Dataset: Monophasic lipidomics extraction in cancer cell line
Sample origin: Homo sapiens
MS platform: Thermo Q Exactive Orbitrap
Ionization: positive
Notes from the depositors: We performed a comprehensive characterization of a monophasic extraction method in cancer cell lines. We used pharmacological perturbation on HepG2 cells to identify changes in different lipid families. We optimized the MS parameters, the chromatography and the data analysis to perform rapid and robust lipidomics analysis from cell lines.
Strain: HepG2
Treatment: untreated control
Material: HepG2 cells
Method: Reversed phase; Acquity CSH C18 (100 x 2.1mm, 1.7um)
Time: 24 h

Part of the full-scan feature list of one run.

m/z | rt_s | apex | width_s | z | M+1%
715.004 | 34 | 5.9e6 | 5 | - | -
857.033 | 34 | 5.9e6 | 4 | - | -
957.878 | 34 | 5.9e6 | 5 | - | -
1002.048 | 34 | 5.8e6 | 6 | - | -
884.674 | 34 | 5.8e6 | 5 | - | -
890.303 | 34 | 5.7e6 | 7 | - | -
680.528 | 34 | 5.7e6 | 6 | - | -
1188.229 | 34 | 5.6e6 | 6 | - | -
1151.207 | 34 | 5.6e6 | 5 | 3 | 225
945.297 | 34 | 5.6e6 | 5 | - | -
862.912 | 34 | 5.5e6 | 5 | - | -
632.400 | 34 | 5.5e6 | 6 | - | -
868.415 | 34 | 5.5e6 | 5 | - | -
754.250 | 34 | 5.5e6 | 3 | - | -
995.615 | 34 | 5.5e6 | 4 | - | -
873.793 | 34 | 5.4e6 | 5 | - | -
976.746 | 34 | 5.4e6 | 5 | - | -
868.040 | 34 | 5.3e6 | 5 | - | -
734.571 | 34 | 5.3e6 | 5 | - | -
851.905 | 34 | 5.2e6 | 5 | - | -
1052.651 | 34 | 5.1e6 | 6 | - | -
1040.071 | 34 | 5.1e6 | 5 | - | -
1008.910 | 34 | 5.0e6 | 5 | - | -
719.896 | 34 | 5.0e6 | 5 | - | -
964.164 | 34 | 4.9e6 | 4 | - | -
729.680 | 34 | 4.9e6 | 4 | - | -
990.041 | 34 | 4.9e6 | 7 | - | -
791.369 | 34 | 4.8e6 | 5 | - | -
879.296 | 34 | 4.8e6 | 4 | - | -
840.398 | 34 | 4.8e6 | 7 | - | -
1188.396 | 34 | 4.5e6 | 6 | - | -
862.536 | 34 | 4.5e6 | 4 | - | -
645.207 | 34 | 4.4e6 | 5 | - | -
680.428 | 34 | 4.4e6 | 6 | - | -
873.668 | 34 | 4.2e6 | 6 | - | -
971.317 | 34 | 4.1e6 | 5 | - | -
774.609 | 35 | 6.0e6 | 7 | - | -
888.694 | 35 | 5.9e6 | 4 | - | -
658.515 | 35 | 5.8e6 | 6 | - | -
971.173 | 35 | 5.8e6 | 6 | - | -
769.106 | 35 | 5.8e6 | 4 | - | -
654.012 | 35 | 5.8e6 | 5 | - | -
846.026 | 35 | 5.8e6 | 6 | 2 | 78
710.112 | 35 | 5.8e6 | 5 | - | -
824.013 | 35 | 5.7e6 | 6 | - | -
889.410 | 35 | 5.7e6 | 5 | - | -
779.987 | 35 | 5.7e6 | 5 | - | -
869.826 | 35 | 5.7e6 | 4 | - | -
996.330 | 35 | 5.7e6 | 7 | - | -
656.414 | 35 | 5.6e6 | 6 | - | -
654.112 | 35 | 5.6e6 | 5 | - | -
1176.123 | 35 | 5.6e6 | 5 | - | -
851.780 | 35 | 5.6e6 | 6 | - | -
838.665 | 35 | 5.6e6 | 4 | - | -
868.165 | 35 | 5.6e6 | 6 | - | -
870.399 | 35 | 5.6e6 | 5 | - | -
1077.664 | 35 | 5.5e6 | 4 | - | -
938.581 | 35 | 5.4e6 | 4 | - | -
667.420 | 35 | 5.4e6 | 6 | - | -
685.654 | 35 | 5.3e6 | 5 | - | -
734.683 | 35 | 5.2e6 | 5 | - | -
977.463 | 35 | 5.2e6 | 6 | - | -
1002.620 | 35 | 5.2e6 | 7 | - | -
1143.870 | 35 | 5.2e6 | 6 | 3 | 213
1140.098 | 35 | 5.2e6 | 4 | - | -
729.791 | 35 | 5.1e6 | 6 | - | -
864.109 | 35 | 5.1e6 | 5 | - | -
754.138 | 35 | 5.0e6 | 4 | - | -
884.549 | 35 | 4.9e6 | 5 | - | -
763.922 | 35 | 4.8e6 | 7 | - | -
1188.563 | 35 | 4.7e6 | 5 | - | -
946.156 | 35 | 4.7e6 | 5 | - | -
676.125 | 35 | 4.6e6 | 6 | - | -
764.033 | 35 | 4.6e6 | 6 | - | -
895.697 | 35 | 4.5e6 | 4 | - | -
808.004 | 35 | 4.4e6 | 5 | - | -
667.320 | 35 | 4.3e6 | 6 | - | -
640.804 | 35 | 4.3e6 | 5 | - | -
671.923 | 35 | 4.3e6 | 6 | - | -
632.302 | 35 | 4.2e6 | 5 | - | -
759.030 | 35 | 4.1e6 | 5 | - | -
1174.223 | 35 | 4.0e6 | 5 | - | -
680.873 | 35 | 3.9e6 | 5 | - | -
1184.928 | 36 | 6.0e6 | 4 | - | -
1096.677 | 36 | 5.8e6 | 7 | - | -
1008.766 | 36 | 5.7e6 | 6 | - | -
1131.897 | 36 | 5.6e6 | 4 | - | -
1193.533 | 36 | 4.7e6 | 4 | - | -
1148.906 | 36 | 4.7e6 | 4 | - | -
1167.319 | 36 | 4.4e6 | 5 | - | -
1015.199 | 36 | 4.2e6 | 6 | - | -
649.609 | 36 | 4.0e6 | 5 | - | -
676.426 | 36 | 3.5e6 | 7 | - | -
262.165 | 40 | 6.8e5 | 4 | - | -
317.986 | 40 | 5.9e5 | 4 | - | -
476.308 | 40 | 5.2e5 | 8 | - | -
564.361 | 40 | 4.6e5 | 6 | - | -
520.334 | 40 | 3.9e5 | 8 | - | -
271.966 | 42 | 5.2e6 | 4 | - | -
305.158 | 42 | 4.7e6 | 5 | 1 | 14
261.131 | 42 | 4.1e6 | 5 | - | -
287.245 | 42 | 4.1e6 | 8 | - | -
349.184 | 42 | 3.1e6 | 5 | - | -
393.210 | 42 | 2.7e6 | 4 | - | -
431.997 | 42 | 2.6e6 | 5 | - | -
324.809 | 42 | 2.5e6 | 4 | - | -
437.237 | 42 | 2.2e6 | 4 | - | -
344.867 | 42 | 2.0e6 | 4 | - | -
481.263 | 42 | 1.9e6 | 4 | - | -
273.963 | 42 | 1.7e6 | 4 | - | -
266.139 | 42 | 1.7e6 | 5 | - | -
242.101 | 42 | 1.7e6 | 6 | - | -
329.924 | 42 | 1.5e6 | 4 | - | -
489.956 | 42 | 1.3e6 | 4 | - | -
525.290 | 42 | 1.3e6 | 4 | - | -
596.759 | 42 | 1.1e6 | 4 | - | -
331.921 | 42 | 9.8e5 | 4 | - | -
249.984 | 42 | 9.5e5 | 4 | - | -
491.953 | 42 | 9.4e5 | 4 | - | -
594.762 | 42 | 9.3e5 | 4 | - | -
569.316 | 42 | 8.3e5 | 4 | - | -
397.912 | 42 | 7.6e5 | 4 | - | -
613.342 | 42 | 7.2e5 | 4 | - | -
249.000 | 42 | 4.9e5 | 4 | - | -
352.898 | 43 | 5.0e6 | 4 | - | -
420.886 | 43 | 3.9e6 | 4 | - | -
410.857 | 43 | 3.9e6 | 4 | - | -
260.028 | 43 | 3.7e6 | 6 | - | -
342.870 | 43 | 3.2e6 | 4 | - | -
409.185 | 43 | 3.0e6 | 6 | - | -
488.874 | 43 | 3.0e6 | 3 | - | -
265.112 | 43 | 2.6e6 | 8 | - | -
412.854 | 43 | 2.5e6 | 4 | - | -
453.211 | 43 | 2.5e6 | 6 | - | -
284.911 | 43 | 2.4e6 | 4 | - | -
497.238 | 43 | 2.0e6 | 6 | - | -
358.844 | 43 | 2.0e6 | 4 | - | -
418.800 | 43 | 2.0e6 | 4 | - | -
287.940 | 43 | 1.9e6 | 5 | - | -
556.862 | 43 | 1.9e6 | 3 | - | -
338.051 | 43 | 1.8e6 | 4 | - | -
416.802 | 43 | 1.8e6 | 4 | - | -
274.882 | 43 | 1.8e6 | 4 | - | -
486.787 | 43 | 1.7e6 | 3 | - | -
562.807 | 43 | 1.6e6 | 3 | - | -
354.895 | 43 | 1.4e6 | 4 | - | -
496.817 | 43 | 1.4e6 | 3 | - | -
422.883 | 43 | 1.4e6 | 3 | - | -
541.264 | 43 | 1.4e6 | 5 | 1 | 27
614.819 | 43 | 1.3e6 | 4 | - | -
552.778 | 43 | 1.3e6 | 3 | - | -
564.804 | 43 | 1.1e6 | 3 | - | -
348.815 | 43 | 1.1e6 | 4 | - | -
604.789 | 43 | 1.1e6 | 3 | - | -
548.830 | 43 | 1.1e6 | 3 | - | -
672.777 | 43 | 9.4e5 | 3 | - | -
622.762 | 43 | 9.3e5 | 3 | - | -
433.993 | 43 | 9.3e5 | 5 | - | -
339.953 | 43 | 8.8e5 | 4 | - | -
585.290 | 43 | 8.6e5 | 4 | - | -
369.251 | 43 | 8.6e5 | 11 | - | -
682.806 | 43 | 8.5e5 | 4 | - | -
286.908 | 43 | 8.2e5 | 4 | - | -
616.818 | 43 | 8.0e5 | 3 | - | -
289.937 | 43 | 7.3e5 | 4 | - | -
629.316 | 43 | 6.0e5 | 6 | - | -
673.343 | 43 | 6.0e5 | 4 | - | -
740.763 | 43 | 4.9e5 | 4 | - | -
362.927 | 44 | 4.2e6 | 4 | - | -
378.901 | 44 | 3.5e6 | 5 | - | -
442.026 | 44 | 3.4e6 | 4 | - | -
430.915 | 44 | 3.3e6 | 4 | - | -
446.889 | 44 | 3.2e6 | 4 | - | -
390.012 | 44 | 3.2e6 | 5 | - | -
365.158 | 44 | 3.1e6 | 6 | - | -
310.914 | 44 | 3.1e6 | 5 | - | -
294.940 | 44 | 3.0e6 | 5 | - | -
436.860 | 44 | 3.0e6 | 4 | - | -
321.132 | 44 | 3.0e6 | 6 | - | -
368.873 | 44 | 2.8e6 | 4 | - | -
504.848 | 44 | 2.5e6 | 4 | - | -
264.083 | 44 | 2.2e6 | 5 | - | -
514.877 | 44 | 2.1e6 | 3 | - | -
281.994 | 44 | 2.1e6 | 4 | - | -
498.903 | 44 | 2.0e6 | 4 | - | -
270.979 | 44 | 1.9e6 | 4 | - | -
300.885 | 44 | 1.5e6 | 4 | - | -
510.014 | 44 | 1.5e6 | 3 | - | -
248.871 | 44 | 1.5e6 | 5 | - | -
452.834 | 44 | 1.4e6 | 3 | - | -
520.822 | 44 | 1.4e6 | 3 | - | -
582.865 | 44 | 1.2e6 | 3 | - | -
276.002 | 44 | 1.1e6 | 5 | - | -
370.870 | 44 | 1.1e6 | 4 | - | -
297.969 | 44 | 1.1e6 | 4 | - | -
384.847 | 44 | 1.1e6 | 4 | - | -
588.810 | 44 | 1.1e6 | 3 | - | -
447.971 | 44 | 9.9e5 | 5 | - | -
630.794 | 44 | 9.9e5 | 4 | - | -
442.806 | 44 | 9.3e5 | 3 | - | -
